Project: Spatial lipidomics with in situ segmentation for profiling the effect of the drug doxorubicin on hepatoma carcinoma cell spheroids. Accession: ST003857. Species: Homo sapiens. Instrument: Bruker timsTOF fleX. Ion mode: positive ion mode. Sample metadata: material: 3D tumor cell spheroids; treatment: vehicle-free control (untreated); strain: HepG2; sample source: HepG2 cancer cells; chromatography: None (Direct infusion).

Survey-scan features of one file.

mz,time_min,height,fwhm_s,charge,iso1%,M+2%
395.111,10.61,7.0e3,1,-,-,-
366.104,10.62,1.0e4,1,-,-,-
786.590,10.62,6.8e3,1,1,45,-
758.559,10.62,5.1e3,1,1,49,-
273.035,10.62,1.8e4,0,1,15,-
361.967,10.62,6.7e3,0,-,-,-
184.070,10.63,1.4e4,1,-,-,-
732.544,10.63,5.5e3,1,-,-,-
760.574,10.63,5.0e3,1,1,50,-
395.111,10.63,2.1e4,0,1,16,4
261.084,10.63,5.4e3,0,1,10,7
239.102,10.63,5.3e3,1,1,10,-
283.057,10.64,4.8e3,1,1,22,-
357.972,10.65,1.2e4,1,1,28,20
375.983,10.65,8.3e3,1,1,23,8
333.014,10.65,5.9e3,1,1,17,-
247.084,10.65,4.8e3,1,1,17,-
362.973,10.65,1.2e4,1,1,19,7
344.964,10.65,9.6e3,1,1,19,5
495.707,10.65,2.2e4,0,-,-,-
360.701,10.65,1.0e4,0,-,-,-
246.806,10.65,9.2e3,0,-,-,-
494.715,10.65,8.1e3,0,-,-,-
610.609,10.65,7.8e3,0,1,5,-
364.810,10.65,7.6e3,0,-,-,-
433.233,10.65,6.1e3,1,1,31,9
250.915,10.65,5.5e3,0,-,-,-
380.820,10.65,4.9e3,0,-,-,-
386.811,10.65,4.8e3,0,-,-,-
333.014,10.66,6.9e3,0,1,17,-
283.057,10.66,5.4e3,1,1,25,-
395.110,10.67,1.3e4,0,1,18,3
732.543,10.67,1.2e4,0,1,42,-
786.590,10.67,6.2e3,0,1,48,-
758.559,10.67,5.8e3,0,1,47,-
273.036,10.68,1.9e4,0,1,17,2
184.070,10.70,2.7e4,1,1,6,1
782.556,10.70,8.3e3,1,-,-,-
706.529,10.70,7.5e3,1,1,41,-
754.526,10.70,5.8e3,2,1,38,-
382.820,10.70,9.4e3,0,-,-,-
311.240,10.70,4.7e3,0,-,-,-
756.541,10.72,5.1e3,1,1,43,-
760.575,10.74,1.4e4,1,1,45,19
732.544,10.74,9.5e3,1,1,47,-
706.529,10.74,9.2e3,1,1,40,10
734.559,10.74,7.6e3,1,1,43,11
273.035,10.74,9.5e3,0,-,-,-
728.511,10.74,4.7e3,1,-,-,-
395.111,10.75,5.6e3,1,-,-,-
496.715,10.77,1.9e4,0,-,-,-
395.110,10.77,9.8e3,0,1,13,2
360.701,10.77,7.8e3,0,-,-,-
246.806,10.77,6.7e3,0,-,-,-
283.065,10.77,5.7e3,0,-,-,-
273.035,10.77,1.8e4,0,1,19,-
361.967,10.77,8.1e3,0,-,-,-
457.014,10.78,5.3e3,0,1,16,-
184.070,10.78,1.0e4,1,-,-,-
395.111,10.78,2.6e4,0,1,14,3
261.084,10.78,6.8e3,0,1,8,6
239.102,10.78,5.6e3,1,1,10,-
357.973,10.80,5.3e3,2,-,-,-
381.813,10.80,2.5e4,0,-,-,-
495.708,10.80,2.2e4,0,-,-,-
360.701,10.80,1.6e4,0,-,-,-
246.806,10.80,1.1e4,0,-,-,-
610.610,10.80,9.3e3,0,-,-,-
364.810,10.80,8.9e3,0,1,12,-
494.716,10.80,8.0e3,0,-,-,-
361.967,10.80,2.5e4,1,1,36,7
433.233,10.80,6.3e3,1,1,38,-
250.916,10.80,5.0e3,1,1,9,-
344.965,10.80,9.5e3,1,1,17,4
283.057,10.81,6.9e3,1,-,-,-
333.014,10.81,6.6e3,1,1,21,-
457.013,10.81,9.6e3,0,1,16,-
184.070,10.82,2.1e4,0,-,-,-
760.575,10.82,1.0e4,0,-,-,-
732.544,10.82,9.9e3,0,1,41,22
786.590,10.82,5.5e3,0,1,53,-
758.559,10.82,5.4e3,0,1,44,-
395.111,10.82,2.0e4,1,1,13,-
786.591,10.82,8.1e3,0,1,42,-
758.559,10.82,5.8e3,0,-,-,-
808.572,10.82,5.7e3,0,1,39,-
273.035,10.83,2.7e4,0,1,19,2
361.967,10.83,4.8e3,0,1,37,-
382.820,10.83,2.0e4,0,1,8,-
381.813,10.83,1.2e4,0,-,-,-
360.701,10.83,5.5e3,0,-,-,-
283.065,10.83,5.5e3,1,1,9,-
246.806,10.83,5.2e3,1,-,-,-
457.014,10.83,4.9e3,0,1,16,-
496.715,10.84,2.0e4,0,1,10,-
495.708,10.84,7.5e3,0,-,-,-
760.575,10.84,1.1e4,1,1,43,-
732.544,10.84,8.6e3,1,-,-,-
706.529,10.84,7.2e3,1,1,45,11
273.035,10.85,1.3e4,0,1,16,-
782.557,10.86,1.1e4,1,1,45,-
184.070,10.86,2.4e4,1,-,-,-
754.526,10.86,4.8e3,1,1,45,-
756.541,10.87,5.7e3,1,1,41,-
728.511,10.87,4.7e3,1,1,44,-
273.035,10.88,1.0e4,1,1,18,-
760.575,10.88,1.8e4,0,1,45,20
706.529,10.88,1.1e4,0,1,41,9
734.559,10.88,9.7e3,0,1,47,-
786.591,10.88,5.3e3,0,1,52,-
756.541,10.88,5.2e3,1,-,-,-
733.548,10.88,5.1e3,0,-,-,-
728.511,10.88,4.9e3,1,1,45,-
788.605,10.88,4.9e3,0,1,48,-
382.820,10.92,2.6e4,0,-,-,-
381.813,10.92,1.7e4,0,-,-,-
246.806,10.92,7.6e3,0,-,-,-
360.701,10.92,7.0e3,0,-,-,-
786.590,10.92,5.3e3,1,1,46,-
732.545,10.92,9.6e3,0,-,-,-
758.560,10.92,4.8e3,0,1,49,-
457.013,10.93,5.9e3,0,-,-,-
395.111,10.93,2.5e4,1,1,13,4
261.084,10.93,8.0e3,1,1,8,-
239.102,10.93,6.2e3,1,1,9,6
361.967,10.94,2.0e4,1,-,-,-
357.973,10.94,9.3e3,1,1,28,19
362.973,10.94,8.1e3,1,1,15,7
344.965,10.94,7.9e3,1,1,25,4
375.983,10.94,6.6e3,1,1,26,7
247.085,10.94,5.6e3,1,1,14,-
433.233,10.95,1.1e4,0,1,36,-
184.070,10.95,1.9e4,0,1,5,1
333.014,10.95,8.0e3,0,1,14,-
732.544,10.95,5.6e3,0,1,44,-
283.057,10.96,5.3e3,1,-,-,-
457.014,10.96,8.0e3,0,1,16,-
760.575,10.96,6.8e3,0,-,-,-
732.544,10.96,5.8e3,0,1,56,-
395.111,10.97,1.6e4,0,1,14,3
283.064,10.97,4.9e3,0,-,-,-
273.035,10.98,1.1e4,0,-,-,-
754.526,10.99,6.3e3,2,-,-,-
273.036,10.99,1.9e4,0,1,14,-
760.575,10.99,1.6e4,1,1,45,17
732.544,10.99,1.1e4,1,1,42,-
786.591,10.99,4.9e3,1,1,52,-
788.605,10.99,4.7e3,1,1,42,13
706.529,10.99,9.9e3,1,1,44,9
283.066,11.00,4.7e3,0,1,12,5
382.820,11.00,2.0e4,1,-,-,-
496.715,11.00,1.9e4,1,-,-,-
381.813,11.00,1.1e4,1,-,-,-
246.806,11.00,6.6e3,1,-,-,-
457.013,11.00,6.5e3,0,-,-,-
495.708,11.00,5.8e3,1,-,-,-
283.066,11.01,5.0e3,0,-,-,-
782.557,11.02,1.4e4,0,1,48,26
734.559,11.02,8.7e3,1,1,41,-
756.541,11.02,7.4e3,0,1,46,-
754.526,11.02,7.2e3,0,1,41,-
728.511,11.02,6.7e3,0,1,46,-
808.573,11.02,5.2e3,0,1,42,-
273.036,11.02,2.1e4,0,1,17,3
496.715,11.03,1.3e4,1,-,-,-
382.820,11.03,1.1e4,1,1,9,-
381.813,11.03,7.6e3,1,-,-,-
760.575,11.04,1.4e4,1,1,46,-
782.557,11.04,1.1e4,1,1,52,-
732.544,11.04,1.1e4,1,1,37,-
706.529,11.04,1.1e4,1,1,40,10
734.559,11.04,8.1e3,1,1,42,11
754.526,11.04,7.3e3,1,1,36,-
728.511,11.04,7.0e3,1,1,40,21
756.541,11.04,6.2e3,1,1,43,-
760.575,11.05,1.5e4,1,1,44,14
786.591,11.05,7.4e3,1,1,56,-
395.111,11.06,7.6e3,1,-,-,-
457.014,11.06,4.9e3,0,-,-,-
732.545,11.06,1.4e4,0,1,43,22
786.591,11.06,7.4e3,0,-,-,-
758.560,11.06,6.8e3,0,1,50,-
706.529,11.06,5.6e3,0,-,-,-
273.036,11.07,2.4e4,0,1,18,-
361.967,11.07,9.8e3,0,1,37,-
395.111,11.08,2.4e4,1,1,13,3
261.084,11.08,7.2e3,1,-,-,-
184.070,11.08,6.7e3,1,-,-,-
239.102,11.08,5.5e3,1,1,11,-
527.151,11.08,4.7e3,1,1,15,-
361.967,11.09,1.6e4,1,-,-,-
344.965,11.09,8.2e3,1,1,21,-
357.973,11.09,8.1e3,1,1,26,16
362.973,11.09,6.5e3,1,1,19,-
375.983,11.09,4.9e3,1,1,27,8
361.967,11.10,1.5e4,0,1,36,-
344.965,11.10,5.7e3,0,-,-,-
433.233,11.10,4.7e3,1,1,41,-
333.014,11.10,7.7e3,0,1,18,-
395.111,11.11,1.5e4,1,1,15,4
760.575,11.11,1.3e4,0,1,41,-
732.545,11.11,1.3e4,0,1,42,21
758.560,11.11,7.1e3,0,1,44,-
786.591,11.11,5.7e3,0,1,60,-
706.529,11.11,4.6e3,0,1,55,-
184.070,11.12,1.8e4,1,-,-,-
273.036,11.12,8.9e3,0,1,17,-
457.014,11.13,5.8e3,0,-,-,-
760.575,11.13,1.6e4,1,1,47,18
732.545,11.13,1.2e4,1,1,41,-
706.529,11.13,9.1e3,1,1,45,12
734.559,11.13,8.2e3,1,1,34,9
786.591,11.13,5.2e3,1,-,-,-
758.559,11.13,4.9e3,1,-,-,-
273.036,11.14,1.0e4,0,1,20,-
754.526,11.15,6.1e3,1,-,-,-
783.560,11.15,5.1e3,1,1,64,25
395.111,11.15,6.8e3,1,-,-,-
782.557,11.16,1.1e4,1,-,-,-
756.541,11.16,5.9e3,1,1,37,-
273.036,11.17,1.0e4,1,1,20,-
732.544,11.18,1.2e4,1,1,42,-
706.529,11.18,1.0e4,1,1,42,13
758.559,11.18,5.6e3,1,1,41,-
786.590,11.18,4.8e3,1,-,-,-
754.526,11.18,6.3e3,1,1,40,-
728.511,11.18,5.2e3,1,1,43,26
395.111,11.19,5.9e3,1,1,16,-
760.575,11.20,1.4e4,1,1,42,15
732.544,11.20,1.1e4,1,1,47,-
786.590,11.20,8.5e3,1,1,50,-
758.560,11.20,6.5e3,1,1,42,-
250.916,11.21,6.2e3,0,-,-,-
361.967,11.21,6.1e3,0,-,-,-
273.036,11.21,2.0e4,0,1,17,-
457.013,11.22,7.6e3,0,-,-,-
261.084,11.22,5.7e3,1,1,10,5
395.111,11.22,1.8e4,1,1,16,3
184.070,11.22,9.6e3,1,-,-,-
250.916,11.24,6.1e3,1,-,-,-
247.085,11.24,5.4e3,1,1,18,-
361.967,11.24,2.0e4,1,1,37,8
357.973,11.24,1.1e4,1,1,26,18
344.965,11.24,8.3e3,1,1,22,-
375.983,11.24,6.2e3,1,1,27,10
273.035,11.24,2.1e4,0,1,18,2
361.967,11.24,6.2e3,0,-,-,-
333.014,11.25,6.0e3,0,1,14,-
283.056,11.25,6.0e3,1,-,-,-
457.013,11.25,4.7e3,0,1,13,-
395.111,11.25,1.6e4,1,1,14,4
732.544,11.26,9.3e3,1,1,38,-
758.560,11.26,4.8e3,1,1,46,-
760.575,11.26,9.5e3,1,1,47,-
786.590,11.26,5.0e3,1,1,50,-
184.070,11.26,2.1e4,1,-,-,-
457.014,11.26,5.0e3,0,-,-,-
273.035,11.28,9.6e3,1,1,17,3
382.821,11.28,1.8e4,1,1,10,-
381.813,11.28,1.2e4,1,-,-,-
495.708,11.28,9.8e3,1,-,-,-
364.811,11.28,5.6e3,1,1,11,-
246.806,11.28,5.6e3,1,-,-,-
457.014,11.28,5.2e3,0,1,14,-
360.701,11.28,5.0e3,1,-,-,-
760.575,11.28,1.3e4,1,-,-,-
732.544,11.28,9.4e3,1,-,-,-
706.529,11.28,9.0e3,1,1,39,11
734.559,11.28,7.6e3,1,1,40,9
395.111,11.29,6.2e3,1,1,18,-
273.036,11.29,1.1e4,0,-,-,-
782.557,11.31,1.1e4,2,1,46,30
754.526,11.31,6.3e3,0,1,45,-
756.541,11.31,5.8e3,1,1,41,-
734.559,11.31,6.8e3,2,1,47,12
273.036,11.31,1.1e4,0,1,19,-
706.529,11.33,8.4e3,2,1,45,12
754.526,11.33,5.2e3,2,-,-,-
728.511,11.33,5.1e3,1,1,46,-
381.813,11.34,1.8e4,0,-,-,-
495.708,11.34,1.1e4,0,-,-,-
360.701,11.34,6.8e3,1,-,-,-
246.806,11.34,6.8e3,0,-,-,-
364.810,11.34,6.3e3,0,1,7,-
395.111,11.34,6.1e3,2,-,-,-
457.014,11.34,5.0e3,0,1,15,-
760.575,11.35,1.2e4,2,1,47,-
786.590,11.35,5.9e3,1,-,-,-
457.013,11.35,7.5e3,0,1,14,-
732.544,11.36,1.3e4,0,1,43,-
758.559,11.36,6.6e3,0,1,50,-
361.967,11.36,7.3e3,0,-,-,-
250.916,11.36,7.1e3,0,-,-,-
273.035,11.36,1.8e4,0,1,19,-
184.070,11.36,2.2e4,0,-,-,-
760.575,11.36,5.8e3,1,1,44,-
333.014,11.36,5.3e3,1,1,20,-
395.111,11.37,2.1e4,1,1,14,-
239.103,11.37,5.6e3,1,-,-,-
527.152,11.37,5.3e3,1,-,-,-
261.084,11.37,5.0e3,1,-,-,-
433.233,11.38,6.9e3,1,1,36,-
361.967,11.38,2.4e4,1,1,38,7
357.973,11.38,1.2e4,0,1,25,18
344.965,11.38,9.2e3,1,1,18,-
375.983,11.38,7.0e3,0,1,21,-
247.085,11.39,5.0e3,1,1,14,-
273.035,11.39,2.7e4,0,1,17,-
361.967,11.39,7.6e3,0,-,-,-
283.057,11.39,1.1e4,1,1,27,-
333.014,11.39,6.6e3,0,1,20,7
184.070,11.40,1.8e4,1,-,-,-
760.575,11.40,1.0e4,1,1,46,10
732.544,11.40,9.1e3,0,1,49,23
782.557,11.40,5.7e3,1,-,-,-
758.559,11.40,5.2e3,0,1,49,-
786.591,11.40,4.8e3,1,1,43,-
395.111,11.42,1.5e4,1,1,13,4
273.035,11.42,8.4e3,1,1,16,-
732.544,11.42,9.0e3,1,1,44,-
706.529,11.43,8.3e3,1,1,42,10
273.035,11.44,1.0e4,0,-,-,-
788.605,11.45,5.0e3,1,1,44,-
273.035,11.46,1.1e4,0,1,16,-
754.526,11.47,6.0e3,1,1,42,-
756.541,11.47,5.9e3,1,1,38,-
760.575,11.47,1.4e4,1,1,49,-
732.544,11.47,1.0e4,1,1,45,-
706.529,11.47,9.9e3,1,1,38,-
782.557,11.47,9.3e3,1,1,51,-
734.559,11.47,8.0e3,1,-,-,-
728.511,11.47,4.9e3,1,1,48,28
273.035,11.47,1.4e4,0,1,15,-
457.014,11.48,6.4e3,0,-,-,-
273.035,11.49,1.2e4,0,1,17,-
733.547,11.49,4.8e3,1,-,-,-
786.590,11.50,7.1e3,1,1,47,-
457.014,11.50,5.2e3,0,1,13,-
273.035,11.51,2.7e4,0,1,17,-
261.084,11.51,7.6e3,1,1,10,5
395.111,11.52,2.4e4,1,1,16,-
239.102,11.52,5.9e3,1,-,-,-
433.233,11.53,7.5e3,1,1,41,10
361.967,11.53,2.2e4,1,1,37,6
357.973,11.53,6.3e3,0,1,36,28
344.965,11.53,1.1e4,1,1,15,-
366.104,11.54,1.0e4,2,-,-,-
283.057,11.54,6.5e3,1,1,31,-
301.067,11.54,4.9e3,0,1,18,-
395.111,11.55,1.3e4,2,-,-,-
760.575,11.55,1.4e4,0,1,49,14
732.544,11.55,1.4e4,0,1,44,20
786.590,11.55,7.4e3,0,1,51,-
758.560,11.55,7.0e3,0,1,48,-
782.556,11.55,7.0e3,0,1,43,29
706.528,11.55,5.4e3,0,1,40,-
754.525,11.55,5.3e3,0,1,44,-
184.070,11.55,2.2e4,1,-,-,-
760.575,11.57,1.4e4,1,1,47,-
732.544,11.57,1.1e4,0,1,44,-
706.529,11.57,1.1e4,0,1,49,11
734.559,11.57,8.8e3,2,1,37,-
395.111,11.57,8.7e3,1,-,-,-
728.511,11.57,5.9e3,1,1,39,24
758.559,11.57,4.8e3,0,-,-,-
756.541,11.58,5.4e3,1,-,-,-
782.557,11.59,9.9e3,1,1,42,27
754.526,11.59,5.4e3,1,-,-,-
273.036,11.59,1.5e4,0,1,16,-
395.111,11.60,6.3e3,0,-,-,-
496.715,11.60,2.4e4,1,-,-,-
382.821,11.60,2.2e4,1,1,8,-
381.813,11.60,1.5e4,1,-,-,-
495.708,11.60,8.4e3,1,-,-,-
457.014,11.62,5.7e3,0,-,-,-
706.529,11.62,1.1e4,1,1,38,10
273.036,11.63,1.3e4,0,1,17,-
457.014,11.63,4.8e3,0,-,-,-
382.820,11.63,2.0e4,1,-,-,-
381.813,11.63,1.2e4,1,-,-,-
273.036,11.64,1.2e4,0,1,20,4
786.591,11.64,7.5e3,1,1,48,-
732.545,11.65,1.2e4,1,-,-,-
758.560,11.65,6.0e3,1,1,39,-
457.014,11.65,4.9e3,0,1,17,-
357.973,11.65,5.0e3,1,1,34,-
395.111,11.66,2.7e4,1,1,16,4
261.084,11.66,7.1e3,1,1,11,5
239.103,11.66,6.5e3,1,1,8,6
527.152,11.66,4.7e3,1,-,-,-
344.965,11.68,1.0e4,1,1,18,-
333.014,11.68,7.6e3,1,1,14,-
357.973,11.68,7.5e3,1,1,26,30
375.983,11.68,4.7e3,1,1,28,-
433.233,11.68,4.9e3,1,1,38,14
283.057,11.69,1.4e4,1,1,25,-
333.014,11.69,6.9e3,1,1,20,7
395.111,11.69,1.6e4,1,1,15,4
457.014,11.70,5.8e3,0,-,-,-
457.014,11.70,9.0e3,0,-,-,-
